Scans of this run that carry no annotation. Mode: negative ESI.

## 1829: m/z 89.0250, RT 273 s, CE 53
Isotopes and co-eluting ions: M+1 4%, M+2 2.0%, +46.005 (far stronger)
52.9820[2]
67.3494[2]
71.0139[3]
76.4510[2]
89.0252[100]

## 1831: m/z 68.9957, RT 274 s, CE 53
53.9126[100]

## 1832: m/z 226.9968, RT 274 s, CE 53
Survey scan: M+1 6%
59.2306[53]
65.6753[52]
91.9894[100]
112.9896[81]
137.7890[60]

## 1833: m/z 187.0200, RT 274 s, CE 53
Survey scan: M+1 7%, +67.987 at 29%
54.2945[67]
91.9890[95]
91.9936[100]
95.5439[81]
145.7069[82]

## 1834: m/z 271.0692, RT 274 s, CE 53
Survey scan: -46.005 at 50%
65.0146[46]
66.0099[16]
92.0260[100]
135.0324[60]
211.9804[11]
261.7560[11]

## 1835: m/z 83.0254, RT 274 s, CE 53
70.1456[8]
75.8323[12]
83.0255[100]

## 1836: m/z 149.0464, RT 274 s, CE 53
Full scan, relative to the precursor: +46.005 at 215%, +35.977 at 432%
55.9816[44]
59.0139[97]
71.0141[100]
76.9355[51]
83.9045[57]
91.9893[67]
115.1373[54]
117.9422[51]
138.9605[58]
142.9699[55]

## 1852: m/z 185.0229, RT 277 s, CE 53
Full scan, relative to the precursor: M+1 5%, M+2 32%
60.0141[15]
68.9958[100]
91.9898[27]
95.1093[17]
114.9913[16]
134.8821[21]

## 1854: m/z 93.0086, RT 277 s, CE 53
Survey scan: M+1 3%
64.0066[23]
65.0146[56]
65.9984[21]
93.0102[100]

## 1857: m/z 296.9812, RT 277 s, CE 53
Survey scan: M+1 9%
61.0246[7]
68.9959[100]
112.9868[12]
133.8296[9]
195.0394[10]

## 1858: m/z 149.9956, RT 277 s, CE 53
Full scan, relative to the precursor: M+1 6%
91.9899[100]
92.9632[73]
140.6611[95]
143.1951[77]

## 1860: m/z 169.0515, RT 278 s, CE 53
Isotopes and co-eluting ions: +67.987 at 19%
78.1204[54]
85.0306[58]
91.9905[100]
93.3965[58]
103.4047[58]
166.8466[56]

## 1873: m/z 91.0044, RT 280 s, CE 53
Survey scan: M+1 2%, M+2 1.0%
53.7383[83]
54.3493[92]
63.3647[94]
67.6266[95]
68.3087[96]
69.2734[100]

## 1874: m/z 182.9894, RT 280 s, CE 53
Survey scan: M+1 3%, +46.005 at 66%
68.9959[100]
112.9871[28]

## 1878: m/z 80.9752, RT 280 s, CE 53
53.0115[91]
54.7468[99]
64.3199[92]
69.7670[95]
73.4325[100]

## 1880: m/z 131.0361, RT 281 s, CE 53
57.4134[80]
67.3165[93]
70.8143[100]
81.4519[87]
88.3352[87]

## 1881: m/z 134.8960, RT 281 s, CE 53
65.0145[41]
66.0098[17]
92.0262[100]
106.0298[3]
133.0168[3]
134.8962[2]

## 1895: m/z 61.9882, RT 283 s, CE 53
61.9884[100]

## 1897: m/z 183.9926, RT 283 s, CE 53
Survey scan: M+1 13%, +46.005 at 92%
50.9261[3]
68.9958[100]
69.9992[55]
91.9896[4]
94.0664[3]
112.9869[9]
113.9902[24]
115.8559[2]
124.8360[3]

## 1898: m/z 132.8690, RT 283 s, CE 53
50.0503[4]
60.0301[4]
66.9368[4]
68.9958[82]
71.0141[7]
72.9024[4]
91.9898[10]
112.9871[20]
115.0055[12]
132.8693[100]

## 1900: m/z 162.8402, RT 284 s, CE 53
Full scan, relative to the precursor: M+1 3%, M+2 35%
54.8358[17]
57.4748[19]
57.6093[18]
91.9912[27]
113.4189[20]
121.7731[22]
141.2838[21]
162.8412[100]

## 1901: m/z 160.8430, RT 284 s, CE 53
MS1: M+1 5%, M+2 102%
63.9519[13]
69.5516[15]
91.9909[24]
104.4575[16]
160.8434[100]

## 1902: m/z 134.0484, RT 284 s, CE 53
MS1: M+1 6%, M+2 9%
55.0119[6]
65.0145[7]
91.9919[17]
92.0260[11]
107.0375[44]
134.0488[100]

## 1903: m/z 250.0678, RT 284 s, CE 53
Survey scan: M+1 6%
51.2344[4]
60.7777[4]
61.9884[100]
65.7032[5]
137.2643[5]
145.4851[5]
163.8936[6]

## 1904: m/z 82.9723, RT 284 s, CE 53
58.2274[95]
59.5825[100]
74.2588[93]
76.9898[91]

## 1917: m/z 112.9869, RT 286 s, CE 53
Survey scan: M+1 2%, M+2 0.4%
68.9959[100]
112.9870[4]

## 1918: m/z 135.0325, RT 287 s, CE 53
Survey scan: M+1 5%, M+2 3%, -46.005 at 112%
65.0145[41]
65.9985[3]
66.0098[16]
92.0262[100]
99.9267[5]
106.0300[4]
133.0168[3]
135.0326[68]

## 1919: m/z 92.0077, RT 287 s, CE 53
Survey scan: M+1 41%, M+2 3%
91.5999[48]
91.9894[100]
91.9948[58]

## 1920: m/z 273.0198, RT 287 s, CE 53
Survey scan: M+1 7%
68.9959[100]
82.0568[8]
89.0254[38]
91.9902[16]
112.9871[29]
253.8826[8]

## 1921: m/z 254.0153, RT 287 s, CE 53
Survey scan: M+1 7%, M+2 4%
61.9883[100]
83.2373[3]
167.4794[4]

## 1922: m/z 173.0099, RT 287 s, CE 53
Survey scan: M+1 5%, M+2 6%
51.4495[37]
73.7042[47]
79.8044[62]
85.0302[100]
85.2394[55]
91.9906[68]
104.3240[49]
146.3560[56]
147.4543[52]

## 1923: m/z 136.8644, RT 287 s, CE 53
57.9385[13]
65.9986[12]
88.9975[13]
91.9895[19]
99.9270[19]
109.8627[14]
136.8642[100]

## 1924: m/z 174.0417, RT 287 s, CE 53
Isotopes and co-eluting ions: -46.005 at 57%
58.0298[89]
88.0410[100]
91.9927[98]
109.9636[70]
156.9118[64]

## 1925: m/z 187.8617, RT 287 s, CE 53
54.0397[16]
58.0299[49]
61.9883[100]
91.9903[33]
141.8696[52]
159.8799[34]
178.1213[19]

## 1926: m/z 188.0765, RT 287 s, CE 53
53.0039[21]
58.0300[48]
61.9886[100]
91.9902[43]
141.8703[48]
159.8801[30]

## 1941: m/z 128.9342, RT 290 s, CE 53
57.6919[7]
68.4316[7]
71.3988[7]
77.3974[9]
84.9437[100]
85.0300[14]
100.1021[8]
115.5379[9]
118.4917[8]

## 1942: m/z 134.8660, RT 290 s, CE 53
50.9628[3]
54.0168[3]
65.0145[49]
65.9987[3]
66.0099[15]
89.0249[4]
89.9165[4]
91.9930[13]
92.0262[100]
99.9268[15]
133.0170[4]
134.8668[76]

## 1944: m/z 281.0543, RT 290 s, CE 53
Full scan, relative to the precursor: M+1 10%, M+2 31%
54.1572[90]
57.0194[87]
57.2042[96]
58.7914[95]
85.1291[94]
97.1070[100]
97.5989[97]
111.2194[92]

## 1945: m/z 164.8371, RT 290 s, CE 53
56.9868[35]
65.9986[38]
91.9914[100]
164.8378[69]

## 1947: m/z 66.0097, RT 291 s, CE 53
65.0541[1]
66.0098[100]

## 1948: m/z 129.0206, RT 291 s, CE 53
84.9436[100]
85.0302[21]

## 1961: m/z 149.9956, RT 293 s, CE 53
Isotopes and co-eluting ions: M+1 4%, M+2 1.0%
56.1552[21]
61.3722[18]
63.3750[21]
85.0360[20]
106.0065[67]
149.9966[100]

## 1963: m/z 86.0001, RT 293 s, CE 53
65.7426[4]
74.7280[4]
86.0003[100]

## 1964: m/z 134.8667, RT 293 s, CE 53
65.0144[42]
66.0098[15]
68.9609[5]
89.0249[10]
91.9891[12]
91.9943[9]
92.0261[89]
99.9269[16]
134.8667[100]

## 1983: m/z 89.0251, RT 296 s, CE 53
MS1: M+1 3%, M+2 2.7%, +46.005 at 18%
50.0176[2]
68.8903[2]
71.0139[3]
71.8809[2]
89.0251[100]

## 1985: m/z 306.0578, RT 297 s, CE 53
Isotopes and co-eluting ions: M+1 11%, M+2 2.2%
61.9883[100]

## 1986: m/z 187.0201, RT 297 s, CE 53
58.0297[100]
91.9887[14]
91.9935[12]
101.0736[9]
124.8659[8]
125.0737[26]
127.0529[33]
145.0629[33]
161.0591[10]

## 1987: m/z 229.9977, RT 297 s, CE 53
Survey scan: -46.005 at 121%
68.8991[3]
68.9958[100]
69.9993[34]
112.9873[19]
113.9904[17]
124.9690[3]
183.9920[4]

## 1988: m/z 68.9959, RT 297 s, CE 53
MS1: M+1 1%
50.3079[77]
55.6140[89]
63.8222[100]

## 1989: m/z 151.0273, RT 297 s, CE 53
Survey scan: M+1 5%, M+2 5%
65.9985[12]
71.9064[4]
91.9925[9]
108.0217[57]
151.0275[100]

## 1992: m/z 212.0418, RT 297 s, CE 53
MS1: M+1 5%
61.9884[100]
81.1444[2]
86.7013[2]
91.9893[4]
151.6471[3]

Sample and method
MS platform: Thermo Q Exactive Orbitrap
Preparation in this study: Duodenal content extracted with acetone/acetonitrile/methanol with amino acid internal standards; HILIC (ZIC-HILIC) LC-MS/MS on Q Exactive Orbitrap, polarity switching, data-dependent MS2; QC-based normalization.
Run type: pooled QC
Sample: chromatography: HILIC; Merck SeQuant ZIC-HILIC (150 x 2.1 mm, 5 µm); material: Duodenum
Dataset: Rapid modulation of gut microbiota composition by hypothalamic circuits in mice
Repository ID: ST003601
